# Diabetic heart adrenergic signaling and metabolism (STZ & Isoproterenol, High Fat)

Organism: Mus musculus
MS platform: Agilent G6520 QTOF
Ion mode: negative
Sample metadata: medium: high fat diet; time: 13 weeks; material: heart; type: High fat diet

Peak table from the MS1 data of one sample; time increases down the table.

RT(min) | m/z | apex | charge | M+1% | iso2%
4.97 | 640.528 | 9.2e2 | - | - | -
4.99 | 570.455 | 2.6e3 | - | - | -
4.99 | 806.529 | 8.1e2 | - | - | -
5.00 | 195.135 | 1.8e3 | - | - | -
5.00 | 241.087 | 1.8e3 | - | - | -
5.00 | 318.057 | 1.2e3 | - | - | -
5.00 | 343.064 | 1.1e3 | - | - | -
5.02 | 823.560 | 1.2e3 | - | - | -
5.02 | 154.944 | 8.1e2 | - | - | -
5.04 | 125.016 | 1.8e3 | - | - | -
5.04 | 824.552 | 1.3e3 | - | - | -
5.04 | 937.988 | 1.1e3 | - | - | -
5.04 | 642.541 | 1.0e3 | - | - | -
5.04 | 271.104 | 9.2e2 | - | - | -
5.05 | 473.173 | 4.5e3 | - | - | -
5.05 | 436.157 | 2.9e3 | - | - | -
5.05 | 658.563 | 1.9e3 | - | - | -
5.07 | 646.591 | 8.1e2 | 1 | 50 | -
5.10 | 150.038 | 1.1e3 | - | - | -
5.10 | 189.023 | 9.2e2 | - | - | -
5.12 | 898.474 | 2.0e3 | 1 | 56 | 76
5.12 | 185.150 | 1.9e3 | - | - | -
5.12 | 918.654 | 9.8e2 | - | - | -
5.14 | 190.014 | 3.7e3 | - | - | -
5.14 | 318.055 | 1.0e3 | - | - | -
5.14 | 214.149 | 8.8e2 | - | - | -
5.14 | 640.533 | 8.2e2 | - | - | -
5.15 | 271.222 | 1.9e3 | - | - | -
5.15 | 237.142 | 1.1e3 | - | - | -
5.15 | 361.231 | 1.1e3 | - | - | -
5.17 | 236.101 | 1.8e3 | - | - | -
5.17 | 657.566 | 1.6e3 | - | - | -
5.17 | 847.610 | 1.2e3 | - | - | -
5.17 | 442.130 | 1.1e3 | - | - | -
5.17 | 220.142 | 1.0e3 | - | - | -
5.19 | 474.180 | 1.5e3 | - | - | -
5.19 | 995.568 | 1.2e3 | 1 | 43 | -
5.19 | 759.502 | 9.8e2 | - | - | -
5.20 | 1051.045 | 2.0e3 | - | - | -
5.22 | 823.553 | 1.3e3 | - | - | -
